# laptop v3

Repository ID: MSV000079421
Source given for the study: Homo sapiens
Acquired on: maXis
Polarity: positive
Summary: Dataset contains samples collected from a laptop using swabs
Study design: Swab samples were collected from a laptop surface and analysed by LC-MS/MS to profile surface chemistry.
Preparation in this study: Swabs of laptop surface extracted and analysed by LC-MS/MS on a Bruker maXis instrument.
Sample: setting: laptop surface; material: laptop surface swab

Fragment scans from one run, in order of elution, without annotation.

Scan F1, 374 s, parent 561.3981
mz,intensity
116.9500,33
121.0714,34
125.0969,37
135.1204,33
142.9753,37
203.0531,34
203.1602,37
234.0829,34
243.1655,38
245.2039,58
279.1942,38
281.2313,35
319.2187,37
321.2829,34
322.2567,34
331.1875,77
347.7025,35
517.7894,34
547.3495,45
559.3174,55
559.3604,68
561.3974,999

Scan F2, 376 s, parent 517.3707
mz,intensity
109.1040,35
119.0915,30
127.0356,34
133.9679,32
138.1054,32
149.1345,33
163.1143,30
181.0950,42
205.1238,38
221.1161,46
227.1231,32
229.0724,30
245.2386,37
247.9553,33
296.9861,30
347.2157,31
427.0098,31
437.6728,30
464.0506,33
514.3593,35
515.3669,339
517.3727,999

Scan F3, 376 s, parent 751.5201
mz,intensity
97.1014,14
122.1110,13
127.0984,12
149.0640,12
181.1217,12
241.0589,13
251.1323,13
255.1553,13
268.9049,14
280.2423,12
283.1298,13
481.2906,12
482.0020,12
609.3902,12
635.4015,15
639.4299,13
697.0707,12
747.4764,14
748.4515,13
748.4754,22
749.4718,40
751.5208,999

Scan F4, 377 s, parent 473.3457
mz,intensity
91.0518,34
99.0418,36
119.0844,47
129.0697,56
131.1018,31
145.1066,33
157.1021,43
161.1015,34
167.0821,33
189.1679,31
197.0902,35
200.0660,33
213.1783,31
216.1435,32
226.2160,40
257.1314,36
277.2112,32
330.7654,35
459.3120,38
471.3305,68
471.5465,34
473.3463,999

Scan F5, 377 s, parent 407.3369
mz,intensity
93.0684,607
133.0993,810
137.0953,594
139.1190,904
147.9855,567
161.0636,567
161.1267,621
169.1499,770
178.0970,621
197.1069,607
215.1484,567
235.0852,742
251.1025,985
257.0517,999
258.0569,567
281.1416,635
289.1735,580
290.2193,594
305.2151,594
307.1671,675
373.3313,648
390.2079,580

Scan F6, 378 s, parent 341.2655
mz,intensity
102.9976,61
105.0339,154
119.0881,42
121.0994,41
125.0058,56
157.0952,41
163.0880,47
163.1058,60
175.0758,45
185.1193,43
195.0709,46
213.0495,43
261.1763,55
263.2467,48
265.2476,57
271.1450,50
285.1185,41
298.2469,45
299.2711,50
305.1788,48
324.2933,43
341.2639,999

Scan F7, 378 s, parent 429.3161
mz,intensity
107.0465,47
109.1055,41
157.1018,65
159.1122,45
169.0973,45
183.1253,42
184.0629,57
185.1328,39
202.0811,48
241.0144,49
254.2388,48
264.1735,47
317.2880,41
321.1641,41
329.1491,41
335.1868,43
385.2764,50
386.0691,47
396.2746,52
399.2410,45
427.3091,40
429.3173,999

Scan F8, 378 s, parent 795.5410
mz,intensity
133.0986,16
153.1279,12
163.1134,15
167.1404,12
184.0753,24
185.0922,12
199.0650,12
216.1372,12
260.0912,13
287.1636,18
339.2089,13
433.2248,13
457.2206,17
505.3476,12
549.2181,12
552.4102,13
607.3465,13
679.3311,13
717.4418,15
792.5251,22
793.5121,12
795.5391,999

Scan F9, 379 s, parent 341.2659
mz,intensity
100.9896,86
105.0351,116
105.0645,88
107.0982,97
123.0816,95
125.0951,95
130.1197,107
152.1187,88
160.1258,99
163.0757,150
185.0278,105
191.1692,88
196.1222,97
199.0290,110
201.1357,95
203.1402,90
212.0441,97
235.1365,118
279.1042,95
282.1053,103
321.1257,99
341.2646,999

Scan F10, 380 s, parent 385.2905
mz,intensity
111.1214,138
121.0232,119
128.0615,113
129.0716,177
131.0332,110
153.0201,113
167.0046,119
185.0873,108
193.1262,113
203.1628,130
226.1617,124
229.0897,171
229.1860,110
247.0473,99
258.9963,144
285.2367,105
293.1834,121
294.3115,102
318.2104,141
375.8435,157
378.3573,146
385.2905,999

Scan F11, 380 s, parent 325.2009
mz,intensity
95.9897,72
105.8593,59
123.0754,97
130.9813,82
133.0628,80
148.1188,89
155.1013,97
176.0861,80
181.1058,91
193.0993,91
202.1361,65
208.0650,53
221.1813,55
247.0482,61
255.2190,61
269.1425,196
270.1359,53
282.0864,53
302.7298,85
323.1648,68
325.1982,999

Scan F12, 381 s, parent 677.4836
mz,intensity
123.0798,21
163.1119,18
184.0734,62
191.1094,16
200.1535,14
223.0097,15
325.1947,35
326.2091,17
351.2310,16
375.2444,21
376.2507,17
377.2640,19
407.3203,14
463.2588,19
475.3200,14
493.3249,15
505.3326,16
515.3354,15
565.4017,15
660.4271,15
675.4401,37
677.4816,999

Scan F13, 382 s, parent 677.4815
mz,intensity
125.0177,19
157.0913,20
160.1204,20
175.1489,30
184.0752,51
196.1508,19
239.0918,20
254.0923,23
297.1371,23
325.1970,27
349.1920,23
351.1863,27
365.1351,26
369.2602,23
376.2436,19
409.1801,26
493.3343,29
545.3501,22
548.3784,27
675.4277,50
675.4419,43
677.4826,999

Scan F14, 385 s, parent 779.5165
mz,intensity
125.1045,44
135.1191,54
155.0670,42
161.1321,58
167.1111,41
184.0820,68
199.0960,54
201.1254,69
233.0777,42
267.0889,42
309.1959,62
355.2836,83
365.2025,53
425.2161,45
433.3203,42
462.2856,52
509.3329,52
551.3061,83
708.4937,82
749.4424,52
777.5013,66
779.5148,999

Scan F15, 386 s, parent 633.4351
mz,intensity
109.0618,192
149.1347,251
186.1202,165
201.1658,171
230.1423,157
283.2725,263
290.1250,163
317.1725,201
338.2396,207
349.1977,180
428.3136,160
438.2892,165
447.2769,163
452.2724,177
475.3073,201
478.3163,201
581.2863,160
631.3221,174
631.4183,502
631.4694,183
631.6392,189
633.4307,999

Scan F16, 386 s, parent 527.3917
mz,intensity
106.0351,21
111.1279,19
118.1423,23
123.0840,19
135.1165,19
159.8772,19
161.1378,19
169.0542,19
171.1058,20
177.0863,22
177.1561,19
186.1072,19
189.1803,22
260.9751,22
325.0616,19
335.2427,21
400.1731,21
443.3307,22
500.3292,27
524.6267,23
525.8663,21
527.3911,999

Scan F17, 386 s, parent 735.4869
mz,intensity
112.1448,21
142.9421,21
168.0937,20
175.1187,22
184.0736,25
186.0873,21
189.1077,27
233.1197,20
311.2553,25
320.2112,22
355.2785,32
363.2001,23
366.1448,21
432.2066,23
463.3044,31
477.2721,21
493.3262,22
507.2801,39
731.4368,20
733.3932,23
733.4584,93
735.4861,999

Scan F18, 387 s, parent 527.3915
mz,intensity
118.9171,17
149.0971,24
154.1340,18
169.1082,16
198.1436,18
231.1108,17
231.8399,19
247.1412,20
261.1514,17
266.1754,17
273.7650,18
299.1757,19
311.2751,24
329.2068,34
339.1859,25
355.2175,19
387.2551,32
412.2918,18
507.3627,17
525.3365,31
525.8666,24
527.3900,999

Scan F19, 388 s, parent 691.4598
mz,intensity
109.1099,19
133.1036,24
171.1078,26
172.1080,20
188.1133,18
237.1044,19
257.8202,18
383.1679,18
420.9816,19
447.3202,26
463.2522,21
463.2616,24
489.2955,19
649.4078,20
651.7256,18
666.4174,24
675.9271,20
687.4457,18
687.9169,21
688.4346,24
689.4493,40
691.4600,999

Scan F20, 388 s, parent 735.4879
mz,intensity
107.0873,135
109.0788,78
111.0460,124
135.0492,78
190.1726,82
216.0970,88
219.1006,78
349.1907,77
407.2321,85
408.3484,82
466.3697,78
553.3986,82
629.4163,104
653.7171,79
662.4553,85
664.4601,97
715.4641,100
733.3264,81
733.4297,198
733.4690,406
733.5563,107
735.4872,999

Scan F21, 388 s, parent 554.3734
mz,intensity
139.0601,60
151.0709,90
163.1139,55
165.1009,54
177.1690,55
209.1298,54
219.1595,54
225.0716,51
250.1891,55
277.1809,59
285.1295,56
310.2025,54
449.3003,52
474.3003,54
488.3507,71
493.3466,56
526.3945,51
543.6512,51
551.3405,184
552.3299,133
552.3741,119
554.3704,999

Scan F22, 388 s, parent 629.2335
mz,intensity
207.1418,132
255.2289,136
256.2424,197
261.1086,439
262.1113,195
283.1253,171
287.0779,186
293.1393,186
317.1736,171
380.2513,134
409.1277,199
410.1265,143
443.3405,158
507.2160,156
508.1842,175
513.3763,160
573.3958,149
578.0190,134
626.3953,314
627.3961,277
627.4290,221
629.2360,999

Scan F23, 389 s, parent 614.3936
mz,intensity
215.1772,65
223.1525,52
249.1826,84
261.2221,53
295.1890,65
333.1840,53
369.2216,57
422.2351,54
437.3306,73
438.3578,66
490.5293,54
527.4215,56
531.3802,66
532.3909,62
547.3596,58
579.4158,60
597.4479,53
602.7115,59
611.3940,79
612.3813,159
612.8651,62
614.3888,999

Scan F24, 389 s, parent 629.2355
mz,intensity
105.0299,182
107.0868,202
109.0601,149
123.0397,162
131.0856,121
163.0753,163
167.1126,132
171.1243,126
256.2335,119
261.1137,637
317.1727,126
331.2027,128
333.1685,124
409.1220,523
480.8053,119
507.1953,149
513.3744,273
553.3680,132
575.3943,117
592.3778,171
627.4138,145
629.2388,999

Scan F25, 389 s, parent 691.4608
mz,intensity
91.0573,102
93.0721,97
105.0462,92
123.0596,91
125.0941,163
157.0833,104
161.1315,97
176.0512,97
184.0741,360
193.1180,100
239.0917,102
279.1608,95
285.0052,94
355.2818,109
377.2592,95
379.2631,138
419.2692,104
507.3090,92
687.4113,107
688.0942,92
689.4514,188
691.4630,999

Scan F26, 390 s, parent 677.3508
mz,intensity
124.9973,56
142.9398,42
184.0744,75
195.0600,46
207.1303,40
211.0965,49
239.0826,42
240.0868,38
265.1044,47
365.1398,50
381.2018,40
388.2452,90
389.2427,42
451.7778,43
488.2770,48
503.3351,66
514.3785,38
533.3336,61
557.3981,200
558.3992,107
675.4630,320
677.3500,999

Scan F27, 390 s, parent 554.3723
mz,intensity
121.1047,55
145.1039,59
148.0990,55
155.1057,54
167.0689,55
177.1062,70
221.1392,77
253.0974,58
257.1214,62
273.2487,78
313.2815,86
339.1580,60
367.2671,63
436.2916,53
457.2933,55
487.3598,54
492.9457,62
522.8374,53
537.3849,75
551.3396,222
552.3355,160
554.3699,999

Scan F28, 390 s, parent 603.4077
mz,intensity
91.9475,16
97.0209,14
105.0321,20
115.0780,13
147.1214,13
164.1467,14
165.0447,14
191.1072,15
261.1836,21
265.1384,17
285.1866,13
331.1700,14
333.2068,13
375.1978,22
466.8466,14
500.2618,14
570.3624,22
571.8781,13
586.9889,17
593.5059,14
601.3948,98
603.4069,999

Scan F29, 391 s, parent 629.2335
mz,intensity
105.0331,108
105.0659,71
163.0709,87
177.1151,74
261.1089,683
262.1157,140
265.1114,89
269.2272,87
287.0836,228
317.1720,172
388.2359,100
389.2353,81
409.1277,542
410.1246,236
507.1960,89
508.1905,138
513.3587,80
592.3719,81
626.7199,102
627.0388,108
627.4165,205
629.2321,999

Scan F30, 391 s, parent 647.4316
mz,intensity
66.0057,62
124.9973,64
130.0768,63
139.1165,69
153.0571,60
162.0668,65
163.1111,91
184.0749,83
309.1633,60
311.2565,142
359.6574,68
395.3185,87
405.2523,77
429.2594,65
489.2882,64
531.3539,76
601.3895,61
614.4307,69
627.3941,63
645.3556,64
645.4178,193
647.4285,999

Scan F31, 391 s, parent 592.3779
mz,intensity
123.1258,76
173.1427,84
191.0786,73
205.0977,80
255.2278,87
311.2581,187
312.2535,72
373.2808,80
401.2473,72
445.2571,69
490.3357,73
525.3413,88
551.3273,126
553.3564,113
555.3430,85
577.3566,101
589.3768,190
589.4199,297
589.8010,83
590.3859,243
590.8731,128
592.3766,999

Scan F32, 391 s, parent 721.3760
mz,intensity
79.9997,84
163.1368,76
184.0765,90
195.0583,86
305.1868,81
309.1310,100
355.2803,770
356.2851,148
429.3171,100
493.3344,90
557.3948,105
601.4218,249
602.4229,87
665.3964,78
705.4697,78
717.4244,78
717.4670,81
718.4105,106
718.4532,116
719.4446,174
719.4648,181
721.3780,999

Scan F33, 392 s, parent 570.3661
mz,intensity
133.0915,51
143.0704,28
144.0806,27
155.8447,27
188.0958,29
200.1108,30
211.0959,36
320.0438,30
328.3104,33
339.1608,29
341.1705,29
355.2777,30
357.2783,31
455.2676,35
462.1413,30
477.4977,28
557.5090,34
567.3719,69
567.4131,58
568.3828,59
568.8438,30
570.3654,999

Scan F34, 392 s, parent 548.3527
mz,intensity
83.0772,21
99.0409,19
166.0913,20
193.1223,25
197.0844,22
229.1382,23
235.1321,22
261.1038,22
271.1591,20
311.2479,41
323.2141,24
347.2133,33
403.2443,25
446.2837,31
447.3260,20
489.3589,20
527.3763,24
545.3444,93
546.3508,127
546.3981,23
546.4454,25
548.3539,999

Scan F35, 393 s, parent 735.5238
mz,intensity
105.0701,14
135.0870,15
199.1107,14
251.1496,21
261.1517,17
273.1627,26
293.2180,15
323.1791,14
379.2500,20
393.2617,20
447.2816,25
479.2714,22
498.3086,19
519.2477,14
548.3680,15
555.8671,15
621.4107,15
691.3851,14
732.4217,18
733.4642,65
733.5191,35
735.5230,999

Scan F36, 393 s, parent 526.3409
mz,intensity
119.0858,21
123.1193,23
125.0931,30
191.1778,21
192.1054,18
205.1948,18
227.1290,32
233.1155,22
233.1512,19
237.1640,21
329.2135,72
335.2684,18
387.2462,31
420.4641,19
448.5256,19
450.3341,25
471.3051,28
507.4036,23
523.3220,27
524.3388,46
524.8176,25
526.3407,999

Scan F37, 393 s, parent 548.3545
mz,intensity
82.0185,49
141.0937,50
145.1041,50
155.1010,46
174.0598,51
176.8095,59
191.1035,51
249.1169,82
261.1053,77
305.1687,48
361.2385,61
367.2439,66
376.2298,47
403.3296,49
447.2799,60
489.3679,51
508.3044,51
545.3499,204
545.3892,129
546.3557,153
546.4087,64
548.3558,999

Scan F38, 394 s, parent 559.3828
mz,intensity
185.0945,71
195.1491,77
197.0900,67
225.1673,67
233.0437,70
245.1106,68
245.1387,78
277.1815,94
282.2127,78
312.1710,78
347.2430,68
367.2312,74
374.2268,74
375.2161,67
375.2854,80
411.3843,78
501.3351,111
526.3432,352
527.3441,68
556.3079,68
557.4018,136
559.3829,999

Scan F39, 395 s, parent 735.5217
mz,intensity
147.1131,9
156.8638,11
173.1267,15
191.0288,9
193.1175,11
207.1162,12
303.1159,9
377.1653,12
389.2554,14
391.2586,12
403.2007,9
415.7303,9
476.2763,9
529.3496,9
622.4338,13
692.1102,9
717.4807,12
732.4197,12
732.4771,18
733.4749,22
733.5113,19
735.5199,999

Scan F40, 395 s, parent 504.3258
mz,intensity
166.0909,18
188.1048,18
204.1786,18
216.1229,17
221.0649,18
233.1162,57
235.1271,38
251.0890,17
291.1438,20
293.2090,20
325.2076,24
369.3258,18
377.2052,19
427.2982,21
461.5505,21
501.3449,23
501.3755,28
501.8410,18
502.3293,18
502.3876,55
502.4403,23
504.3261,999

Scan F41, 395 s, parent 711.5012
mz,intensity
141.0933,65
201.1430,83
209.1208,60
243.0317,59
279.1747,87
349.2169,80
365.1359,222
367.1854,135
367.2434,999
368.2456,202
369.1883,59
369.2594,77
374.3064,92
385.2519,61
401.2253,67
505.3082,60
521.3542,79
693.3925,61
708.4922,58
709.4502,124
709.4948,117
709.5554,83

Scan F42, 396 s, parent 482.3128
mz,intensity
85.1083,18
153.0911,20
171.1142,27
176.1484,21
187.1459,31
197.0712,26
222.1025,19
253.0999,20
261.1508,28
264.2738,18
307.2180,18
357.2370,34
371.2195,18
408.3273,17
431.4693,19
463.2989,18
479.2886,29
479.3360,57
479.3924,21
480.3006,46
480.7739,19
482.3128,999

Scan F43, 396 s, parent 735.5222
mz,intensity
155.9460,23
165.0647,24
168.0879,25
244.1767,23
259.0405,23
271.1484,23
280.2775,25
323.1594,24
369.1688,22
374.2985,25
383.2671,33
389.2147,36
405.2491,28
415.2637,23
519.3228,25
547.3506,24
575.3721,24
659.6315,26
731.5043,29
732.4503,29
733.4492,68
735.5182,999

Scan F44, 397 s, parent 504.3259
mz,intensity
91.0552,53
135.1190,57
136.9271,59
140.0229,61
144.0897,73
151.8928,65
175.1180,60
185.0815,61
205.1684,59
209.1264,62
233.1146,100
267.1554,55
273.1819,272
274.1768,74
293.2081,110
320.0818,64
468.3459,59
501.3695,206
501.8182,58
502.3244,105
502.3707,222
504.3223,999

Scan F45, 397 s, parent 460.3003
mz,intensity
107.8878,29
121.1019,42
127.0420,26
134.0918,30
146.0876,28
147.1277,42
149.1353,31
163.1443,42
173.1314,30
193.1234,29
213.1073,52
230.2650,29
265.1479,30
285.2584,29
359.1896,34
366.2145,28
410.8111,32
414.9809,36
457.3020,35
457.3421,53
458.3521,41
460.2994,999

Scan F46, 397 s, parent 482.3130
mz,intensity
121.0983,33
123.0832,39
159.1227,37
161.1245,43
173.1320,35
175.0684,34
193.1262,34
216.9395,34
279.2669,35
285.2334,34
289.2539,34
321.7710,36
371.1321,34
389.3590,34
442.3556,37
449.3464,51
454.2026,35
479.3098,70
479.3469,38
480.3222,45
480.3410,49
482.3126,999

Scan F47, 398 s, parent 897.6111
mz,intensity
109.0992,16
111.1046,19
116.0591,16
120.8723,18
175.0684,16
177.1319,18
181.0784,16
184.0684,16
291.1652,16
353.1603,18
355.2943,26
387.2470,24
507.2594,16
528.3989,17
534.2245,18
863.4224,16
893.5169,17
894.5791,19
895.5500,24
895.6184,29
895.7832,20
897.6105,999

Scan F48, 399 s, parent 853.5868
mz,intensity
158.9669,12
171.0702,12
184.0735,17
205.0527,12
207.0333,12
241.0371,11
303.1515,11
311.2603,14
329.1940,12
345.2119,13
367.2549,15
427.2098,32
437.3354,12
480.2787,12
503.3465,13
525.3146,15
621.3812,19
828.1924,13
834.4960,12
849.5239,18
851.5899,15
853.5860,999

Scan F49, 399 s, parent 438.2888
mz,intensity
101.9493,33
119.0814,38
123.1238,36
136.8765,31
143.0824,38
157.0869,32
161.1292,36
168.1401,33
205.1265,36
213.1660,34
214.0792,42
220.0910,33
280.1855,33
320.2112,32
323.1965,38
349.3213,36
395.7541,31
398.3157,31
399.3528,39
435.3216,33
436.2704,38
438.2875,999

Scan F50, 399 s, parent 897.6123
mz,intensity
57.9463,56
114.0501,54
163.1117,76
165.1394,54
174.0966,55
227.1291,50
293.1670,60
321.0872,51
459.2990,51
468.2962,73
501.3210,48
571.3511,85
585.4009,50
611.2904,51
621.3693,58
673.3922,66
707.4245,49
742.3987,51
857.5262,49
894.6086,101
895.6158,100
897.6115,999

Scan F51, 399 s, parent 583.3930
mz,intensity
64.9198,40
111.0818,47
125.0931,46
179.1041,40
273.1111,39
291.1583,42
314.1308,45
325.2481,39
328.1486,41
384.2484,40
389.2578,38
434.1518,40
436.2798,47
546.3724,48
562.9880,44
565.3942,42
578.3355,38
581.3459,129
581.3788,75
581.4141,147
581.6905,38
583.3913,999

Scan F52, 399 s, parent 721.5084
mz,intensity
157.1084,85
203.1179,83
221.1848,87
249.1075,127
256.0929,87
318.2856,93
320.1757,90
365.1392,83
378.2692,129
489.3461,93
523.3249,83
531.3162,96
535.3247,134
568.3463,87
607.3626,98
655.4801,87
679.2409,118
691.4377,93
717.4818,184
718.4754,286
719.4606,382
721.5062,999

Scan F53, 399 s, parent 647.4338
mz,intensity
96.0909,64
145.0999,72
159.1178,62
161.1343,92
163.1091,80
175.1161,63
205.1275,61
211.1392,70
227.1334,96
228.1341,63
233.0226,70
279.1247,63
279.1513,86
359.2141,68
365.1886,81
531.3616,62
552.4502,61
601.4351,138
602.4332,130
644.4261,92
645.4131,129
647.4319,999

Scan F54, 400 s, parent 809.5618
mz,intensity
140.0330,8
143.0683,9
155.0641,10
171.1212,11
184.0727,112
185.0737,13
191.1091,13
213.1582,12
228.1194,10
321.1969,9
335.1451,9
427.2162,18
593.4105,8
603.3969,9
740.4882,10
805.5209,9
806.5678,18
807.3530,10
807.4929,14
807.5383,17
807.7101,10
809.5623,999

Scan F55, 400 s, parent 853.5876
mz,intensity
129.9932,23
164.0478,23
183.0645,25
240.1953,22
339.2366,32
361.2148,22
427.2112,22
448.1937,22
449.3395,39
523.3255,25
543.9077,22
616.3807,22
650.4315,34
671.4954,25
741.4733,29
849.4749,25
849.5513,44
850.5488,27
851.3024,24
851.4210,27
851.5692,48
853.5872,999

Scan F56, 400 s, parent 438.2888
mz,intensity
102.0639,110
109.1082,97
117.8400,97
119.0454,88
153.0512,90
163.0763,168
180.1330,91
187.1170,88
199.1432,91
216.1619,90
219.0865,91
247.1638,88
254.1907,93
265.1811,97
274.1673,99
278.1492,119
297.2672,131
393.2444,95
395.3353,99
422.3016,97
436.3335,113
438.2885,999

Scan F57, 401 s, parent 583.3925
mz,intensity
117.0750,38
137.1350,32
166.0865,36
186.1336,31
189.1216,38
207.1366,36
212.0535,33
265.1844,38
325.2767,41
425.2207,38
446.3013,33
454.3144,34
515.3795,32
516.3154,32
545.2813,34
575.1700,33
580.3506,45
580.4064,42
581.2994,42
581.3560,127
581.4069,99
583.3912,999

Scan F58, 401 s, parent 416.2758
mz,intensity
96.0384,79
102.0659,88
109.0646,79
123.1195,93
130.0527,83
145.0636,95
175.1134,89
233.2172,91
241.1053,84
285.2401,111
299.1903,86
303.1103,100
320.2116,103
330.3174,86
333.2330,113
376.3075,81
393.1756,103
399.3268,81
413.3247,105
414.2146,81
414.3394,130
416.2787,999

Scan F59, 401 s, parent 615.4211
mz,intensity
107.0513,116
124.0812,93
147.1234,92
181.1004,85
213.1147,87
285.0497,92
285.1605,85
289.2008,105
317.1797,217
320.2278,92
397.2909,87
446.2551,87
519.9058,90
548.0336,88
549.4963,98
601.4153,145
612.2900,109
612.8953,169
613.3516,95
613.3856,245
613.4196,296
615.4218,999

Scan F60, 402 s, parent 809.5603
mz,intensity
101.0097,18
119.0408,17
130.0587,19
153.0891,23
161.1063,17
184.0727,168
185.0796,25
192.8999,17
249.1248,19
263.2090,17
306.1117,16
343.2177,17
505.3271,18
517.9116,17
570.4336,19
612.9827,17
627.9359,16
746.4888,17
805.5156,17
807.5246,39
807.5693,21
809.5603,999

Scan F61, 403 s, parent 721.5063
mz,intensity
111.0857,7
119.0949,7
149.1000,13
171.1136,8
279.1572,7
367.7457,8
403.2820,11
405.1478,7
465.3315,20
466.3311,11
485.3414,10
493.3040,9
494.3383,7
531.3021,9
547.3689,11
596.7603,8
652.0399,8
663.4479,7
678.2343,8
718.4153,8
719.4737,25
721.5064,999

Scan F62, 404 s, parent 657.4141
mz,intensity
133.0851,144
147.0818,147
225.7790,142
261.1942,144
279.1551,145
310.1602,144
365.2497,142
452.3355,132
469.3253,161
519.3373,173
531.3420,126
606.4417,144
624.4435,126
640.4287,140
641.3852,163
654.3658,147
654.4418,214
654.4908,175
654.8878,189
655.4487,407
655.5147,187
657.4108,999

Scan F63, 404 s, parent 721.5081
mz,intensity
108.0892,5
135.1174,6
139.0787,7
148.9935,5
149.0493,6
191.1036,5
191.1368,5
194.1393,6
267.1218,5
420.2418,6
465.3336,6
493.3344,5
506.0699,5
602.3927,8
692.4748,7
701.4090,6
703.4761,6
708.8109,5
718.4142,5
719.4678,18
719.8012,5
721.5072,999
